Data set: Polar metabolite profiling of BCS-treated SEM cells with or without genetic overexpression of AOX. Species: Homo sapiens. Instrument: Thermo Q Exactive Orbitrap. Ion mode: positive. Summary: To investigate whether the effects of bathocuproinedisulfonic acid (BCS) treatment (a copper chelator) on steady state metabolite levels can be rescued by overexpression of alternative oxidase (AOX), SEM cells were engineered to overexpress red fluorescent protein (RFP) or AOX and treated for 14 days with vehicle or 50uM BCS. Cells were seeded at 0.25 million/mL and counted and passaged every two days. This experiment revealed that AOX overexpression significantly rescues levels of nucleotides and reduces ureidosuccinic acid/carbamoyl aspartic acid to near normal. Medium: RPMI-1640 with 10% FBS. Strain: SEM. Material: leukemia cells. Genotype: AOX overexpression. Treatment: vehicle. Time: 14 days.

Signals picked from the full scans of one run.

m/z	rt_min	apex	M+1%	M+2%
353.322	0.23	3.5e4	-	-
250.050	0.25	3.5e4	-	-
158.093	0.46	4.3e4	-	-
448.347	0.70	3.4e4	-	-
237.195	0.89	4.8e5	17	-
173.117	0.96	3.5e4	-	-
183.193	1.06	3.7e4	-	-
182.190	1.19	2.5e5	-	-
199.216	1.19	6.7e4	-	-
193.122	1.24	3.4e4	-	-
211.180	1.31	4.6e4	-	-
239.163	1.31	3.4e4	-	-
87.104	1.42	3.6e4	-	-
144.102	1.42	3.5e4	-	-
457.302	1.63	4.7e4	-	-
179.125	1.68	1.7e5	-	-
884.535	1.73	5.5e5	-	-
387.287	1.73	2.3e5	-	-
339.287	1.75	5.6e5	18	-
336.324	1.75	4.8e5	-	-
816.567	1.75	3.2e5	-	-
930.600	1.75	3.0e5	61	-
280.262	1.75	2.5e5	-	-
653.546	1.75	1.9e5	-	-
865.569	1.75	1.9e5	85	-
341.303	1.75	1.7e5	-	-
863.553	1.75	1.7e5	-	-
864.561	1.75	1.6e5	-	-
575.500	1.75	1.5e5	-	-
862.549	1.75	1.1e5	-	-
901.337	1.78	4.6e5	57	-
932.616	1.78	2.9e5	-	-
87.839	1.78	2.9e5	-	-
599.501	1.78	2.1e5	-	-
655.561	1.78	2.1e5	-	-
651.529	1.78	1.7e5	-	-
672.267	1.80	5.7e5	-	-
637.300	1.80	4.9e5	-	-
880.579	1.80	4.7e5	54	-
90.176	1.80	4.5e5	-	-
610.178	1.80	3.9e5	-	-
646.251	1.80	3.4e5	-	-
89.952	1.80	3.0e5	-	-
656.292	1.80	2.9e5	-	-
208.169	1.80	1.6e5	-	-
81.504	1.83	3.9e5	-	-
429.286	1.83	3.6e5	-	-
648.624	1.83	3.3e5	-	-
722.505	1.83	3.1e5	-	-
758.212	1.83	3.1e5	-	-
760.210	1.83	2.6e5	-	-
190.049	1.83	2.4e5	-	-
692.288	1.83	2.0e5	-	-
82.727	1.83	1.9e5	-	-
85.170	1.83	1.7e5	-	-
695.350	1.83	1.7e5	-	-
82.950	1.83	1.6e5	-	-
742.568	1.85	4.9e5	62	-
824.608	1.85	4.5e5	-	-
92.732	1.85	3.6e5	-	-
462.965	1.85	3.5e5	-	-
87.062	1.85	3.1e5	-	-
739.541	1.85	2.5e5	-	-
85.397	1.85	2.3e5	-	-
89.729	1.85	1.9e5	-	-
824.644	1.87	5.6e5	73	-
820.577	1.87	5.0e5	-	-
303.230	1.87	4.6e5	-	-
716.516	1.87	4.4e5	-	-
84.731	1.87	4.3e5	-	-
352.319	1.87	4.1e5	-	-
90.289	1.87	3.8e5	-	-
81.392	1.87	3.2e5	-	-
728.551	1.87	2.8e5	-	-
731.570	1.87	2.6e5	-	-
79.840	1.87	2.5e5	-	-
354.334	1.87	2.2e5	-	-
92.844	1.87	2.2e5	-	-
88.288	1.87	2.1e5	-	-
90.401	1.87	1.7e5	-	-
776.570	1.90	4.9e5	-	-
870.985	1.90	4.9e5	-	-
275.112	1.90	4.9e5	-	-
84.396	1.90	4.8e5	-	-
449.347	1.90	4.7e5	-	-
84.618	1.90	4.6e5	-	-
425.009	1.90	4.0e5	-	-
842.650	1.90	3.9e5	-	-
82.951	1.90	3.8e5	-	-
78.503	1.90	3.6e5	-	-
90.064	1.90	3.4e5	-	-
505.410	1.90	3.4e5	-	-
87.733	1.90	3.2e5	-	-
305.246	1.90	2.8e5	-	-
82.955	1.90	2.8e5	-	-
88.512	1.90	2.6e5	-	-
78.173	1.90	2.0e5	-	-
83.062	1.90	1.8e5	-	-
406.998	1.92	5.0e5	-	-
387.191	1.92	4.8e5	-	-
841.637	1.92	4.3e5	-	-
184.069	1.92	4.0e5	-	-
825.612	1.92	3.8e5	69	-
741.520	1.92	3.6e5	-	-
359.147	1.92	3.1e5	-	-
81.617	1.92	3.0e5	-	-
87.846	1.92	2.9e5	-	-
221.116	1.92	2.4e5	-	-
785.643	1.92	2.2e5	-	-
81.616	1.92	2.2e5	-	-
776.600	1.95	5.7e5	-	-
308.278	1.95	4.7e5	-	-
319.224	1.95	4.6e5	-	-
811.660	1.95	4.3e5	-	-
717.584	1.95	4.3e5	-	-
380.328	1.95	3.7e5	-	-
460.202	1.95	3.1e5	-	-
400.252	1.95	2.8e5	-	-
296.257	1.95	2.1e5	-	-
368.261	1.97	5.7e5	-	-
277.199	1.97	5.4e5	-	-
265.179	1.97	4.3e5	-	-
353.077	1.97	3.7e5	-	-
354.247	1.97	3.1e5	-	-
253.179	1.97	3.0e5	-	-
424.025	1.97	2.8e5	-	-
237.111	1.97	2.8e5	-	-
291.252	1.97	2.7e5	-	-
179.126	1.97	2.2e5	-	-
242.211	1.97	1.8e5	-	-
109.101	1.97	1.6e5	-	-
689.551	2.00	5.7e5	-	-
162.076	2.00	5.6e5	-	-
384.293	2.00	5.5e5	-	-
402.188	2.00	5.4e5	-	-
205.158	2.00	5.1e5	-	-
290.170	2.00	4.9e5	-	-
310.221	2.00	3.9e5	-	-
78.285	2.00	3.4e5	-	-
316.210	2.00	3.2e5	-	-
225.195	2.00	3.1e5	-	-
124.087	2.00	3.1e5	-	-
296.205	2.00	2.9e5	-	-
284.184	2.00	2.7e5	-	-
269.210	2.00	2.7e5	-	-
267.195	2.00	2.5e5	-	-
973.728	2.00	2.3e5	-	-
219.173	2.00	2.0e5	-	-
501.113	2.02	5.2e5	-	-
101.059	2.02	5.0e5	-	-
260.164	2.02	4.9e5	-	-
278.093	2.02	4.5e5	-	-
117.091	2.02	3.9e5	-	-
272.185	2.02	2.6e5	-	-
256.153	2.02	2.6e5	-	-
233.174	2.02	2.5e5	-	-
199.132	2.02	2.0e5	-	-
256.226	2.02	1.9e5	-	-
269.174	2.02	1.8e5	-	-
251.163	2.02	1.3e5	-	-
235.153	2.04	5.6e5	-	-
193.158	2.04	5.3e5	-	-
123.080	2.04	5.2e5	-	-
211.169	2.04	4.3e5	-	-
255.158	2.04	4.3e5	-	-
167.106	2.04	4.2e5	-	-
482.322	2.04	4.0e5	-	-
195.137	2.04	3.6e5	-	-
370.277	2.04	3.2e5	-	-
269.137	2.04	2.9e5	-	-
315.226	2.04	2.7e5	-	-
648.624	2.04	2.6e5	-	-
115.075	2.04	2.6e5	-	-
181.122	2.04	2.5e5	-	-
321.017	2.04	2.3e5	-	-
197.153	2.04	2.2e5	-	-
397.303	2.04	2.1e5	-	-
185.117	2.04	2.0e5	-	-
466.326	2.04	1.8e5	-	-
815.690	2.07	5.3e5	-	-
487.097	2.07	3.8e5	-	-
153.090	2.07	3.7e5	-	-
225.148	2.07	3.6e5	-	-
221.137	2.07	3.1e5	-	-
91.054	2.07	2.8e5	-	-
464.280	2.07	2.7e5	-	-
508.374	2.07	2.6e5	-	-
191.143	2.07	2.4e5	-	-
541.145	2.07	2.3e5	-	-
202.143	2.07	1.9e5	-	-
207.137	2.07	1.7e5	-	-
755.566	2.07	1.3e5	-	-
352.130	2.09	5.3e5	-	-
207.158	2.09	4.9e5	-	-
241.169	2.09	4.8e5	-	-
312.237	2.09	3.5e5	-	-
234.133	2.09	2.8e5	-	-
517.329	2.09	2.3e5	-	-
169.085	2.09	2.2e5	-	-
243.158	2.09	1.7e5	-	-
285.216	2.09	1.6e5	-	-
241.143	2.09	1.4e5	-	-
151.111	2.09	1.4e5	-	-
229.143	2.09	1.2e5	-	-
114.037	2.12	5.6e5	-	-
252.059	2.12	4.1e5	-	-
393.157	2.12	3.6e5	-	-
233.078	2.12	3.5e5	-	-
200.164	2.12	3.5e5	-	-
787.658	2.12	3.4e5	-	-
510.390	2.12	2.8e5	-	-
312.113	2.12	2.3e5	-	-
974.738	2.12	2.0e5	71	-
228.122	2.12	1.6e5	-	-
120.055	2.12	1.5e5	-	-
438.166	2.12	1.4e5	-	-
157.085	2.12	1.4e5	-	-
281.194	2.14	5.3e5	-	-
240.195	2.14	5.1e5	-	-
258.205	2.14	4.9e5	-	-
220.132	2.14	2.8e5	-	-
608.385	2.14	2.3e5	-	-
169.122	2.14	2.1e5	-	-
274.200	2.14	2.1e5	-	-
288.216	2.14	2.0e5	-	-
117.054	2.14	1.9e5	-	-
210.148	2.14	1.7e5	-	-
776.547	2.14	1.5e5	-	-
139.075	2.14	1.4e5	-	-
164.106	2.14	1.2e5	-	-
165.090	2.14	1.2e5	-	-
520.331	2.17	4.8e5	-	-
348.063	2.17	4.6e5	-	-
564.354	2.17	3.2e5	-	-
191.127	2.17	3.2e5	-	-
155.106	2.17	2.7e5	-	-
230.117	2.17	2.6e5	-	-
199.169	2.17	2.1e5	-	-
482.358	2.17	2.1e5	-	-
286.200	2.17	2.0e5	-	-
341.996	2.17	2.0e5	-	-
310.109	2.17	1.7e5	-	-
186.148	2.17	1.7e5	-	-
240.143	2.17	1.6e5	-	-
185.128	2.17	1.3e5	-	-
197.092	2.17	1.2e5	-	-
183.101	2.19	4.0e5	-	-
816.696	2.19	2.3e5	-	-
149.117	2.19	2.1e5	-	-
190.159	2.19	2.1e5	-	-
270.169	2.19	1.9e5	-	-
150.127	2.19	1.8e5	-	-
120.080	2.19	1.7e5	-	-
329.242	2.19	1.6e5	-	-
197.117	2.19	1.6e5	-	-
702.533	2.19	1.5e5	-	-
230.138	2.19	1.5e5	-	-
300.288	2.19	1.4e5	-	-
245.174	2.22	5.7e5	-	-
180.101	2.22	5.7e5	-	-
274.273	2.22	4.3e5	-	-
294.154	2.22	3.9e5	-	-
277.127	2.22	3.5e5	-	-
450.319	2.22	3.2e5	-	-
173.132	2.22	3.2e5	-	-
345.284	2.22	3.0e5	-	-
138.127	2.22	2.9e5	-	-
395.992	2.22	2.8e5	-	-
124.112	2.22	2.7e5	-	-
202.180	2.22	2.6e5	-	-
227.177	2.22	2.5e5	-	-
413.019	2.22	2.3e5	-	-
331.257	2.22	2.3e5	-	-
247.087	2.22	2.2e5	-	-
346.155	2.22	2.2e5	-	-
150.091	2.22	1.5e5	-	-
168.138	2.22	1.5e5	-	-
230.247	2.22	1.5e5	-	-
72.044	2.22	1.4e5	-	-
166.122	2.22	1.3e5	-	-
128.107	2.22	1.3e5	-	-
301.211	2.22	1.0e5	-	-
432.308	2.24	3.7e5	-	-
238.044	2.24	3.2e5	-	-
414.297	2.24	2.7e5	-	-
136.112	2.24	2.2e5	-	-
499.098	2.24	2.1e5	-	-
532.438	2.24	2.1e5	-	-
327.981	2.24	1.9e5	-	-
147.091	2.24	1.2e5	-	-
354.335	2.24	1.2e5	-	-
187.082	2.24	1.1e5	-	-
223.153	2.27	4.2e5	-	-
517.120	2.27	2.9e5	-	-
157.133	2.27	2.1e5	-	-
225.195	2.27	2.0e5	-	-
208.112	2.27	1.9e5	-	-
267.180	2.27	1.8e5	-	-
136.075	2.27	1.6e5	-	-
327.199	2.29	3.2e5	-	-
165.112	2.29	2.9e5	-	-
156.138	2.29	2.3e5	-	-
165.102	2.29	1.9e5	-	-
253.164	2.29	1.9e5	-	-
158.096	2.29	1.4e5	-	-
754.525	2.29	1.3e5	-	-
233.124	2.32	5.0e5	-	-
357.236	2.32	4.7e5	-	-
451.060	2.32	3.9e5	-	-
251.175	2.32	3.8e5	-	-
518.003	2.32	2.5e5	-	-
167.143	2.32	2.4e5	-	-
155.117	2.32	1.9e5	-	-
149.132	2.32	1.8e5	-	-
144.138	2.32	1.8e5	-	-
200.128	2.32	1.5e5	-	-
159.112	2.32	1.3e5	-	-
128.070	2.32	1.2e5	-	-
184.112	2.32	9.2e4	-	-
116.143	2.32	9.0e4	-	-
107.070	2.32	7.4e4	-	-
260.185	2.34	5.4e5	-	-
174.148	2.34	5.0e5	-	-
179.127	2.34	4.9e5	-	-
265.164	2.34	4.6e5	-	-
313.966	2.34	4.0e5	-	-
243.098	2.34	3.9e5	-	-
156.080	2.34	3.1e5	-	-
186.112	2.34	3.0e5	-	-
485.082	2.34	3.0e5	-	-
298.163	2.34	2.9e5	-	-
130.086	2.34	2.9e5	-	-
227.211	2.34	2.8e5	-	-
246.169	2.34	2.8e5	-	-
209.138	2.34	2.7e5	-	-
343.111	2.34	2.7e5	-	-
152.107	2.34	2.2e5	-	-
135.116	2.34	2.2e5	-	-
216.122	2.34	2.0e5	-	-
142.122	2.34	1.8e5	-	-
126.091	2.34	1.7e5	-	-
140.107	2.34	1.7e5	-	-
151.086	2.34	1.5e5	-	-
213.123	2.34	1.4e5	-	-
219.112	2.34	1.3e5	-	-
156.101	2.34	1.3e5	-	-
153.102	2.34	1.3e5	-	-
168.101	2.34	1.3e5	-	-
153.138	2.34	8.1e4	-	-
310.127	2.34	7.9e4	-	-
242.174	2.37	5.2e5	-	-
196.096	2.37	5.1e5	-	-
170.153	2.37	4.5e5	-	-
149.070	2.37	4.4e5	-	-
177.112	2.37	4.2e5	-	-
341.168	2.37	3.8e5	-	-
404.073	2.37	3.1e5	-	-
195.076	2.37	3.0e5	-	-
284.132	2.37	2.3e5	-	-
226.143	2.37	2.0e5	-	-
194.117	2.37	1.9e5	-	-
153.127	2.37	1.9e5	-	-
568.988	2.37	1.9e5	-	-
244.154	2.37	1.5e5	-	-
191.091	2.37	1.5e5	-	-
202.143	2.37	1.4e5	-	-
227.127	2.37	1.2e5	-	-
225.148	2.37	1.1e5	-	-
184.133	2.39	3.4e5	-	-
183.112	2.39	2.7e5	-	-
190.107	2.39	1.7e5	-	-
160.133	2.39	1.2e5	-	-
154.044	2.42	1.0e5	-	-
81.044	2.42	5.6e4	-	-
212.149	2.44	5.0e5	-	-
159.185	2.44	9.4e4	-	-
336.324	2.44	6.5e4	-	-
231.169	2.47	1.1e5	-	-
290.093	2.47	8.0e4	-	-
250.050	2.47	8.0e4	-	-
314.179	2.47	7.0e4	-	-
725.550	2.47	5.7e4	-	-
142.086	2.49	1.1e5	-	-
294.226	2.49	4.9e4	-	-
211.132	2.49	4.7e4	-	-
261.242	2.49	4.7e4	-	-
124.039	2.49	4.4e4	-	-
119.085	2.49	3.7e4	-	-
139.123	2.52	2.4e5	-	-
204.123	2.52	5.0e4	-	-
198.076	2.52	4.7e4	-	-
256.226	2.52	4.0e4	-	-
139.086	2.54	2.2e5	-	-
213.087	2.54	1.0e5	-	-
190.097	2.54	6.2e4	-	-
175.123	2.54	4.4e4	-	-
121.076	2.57	2.0e5	-	-
270.096	2.57	7.6e4	-	-
172.071	2.57	7.4e4	-	-
169.122	2.57	5.7e4	-	-
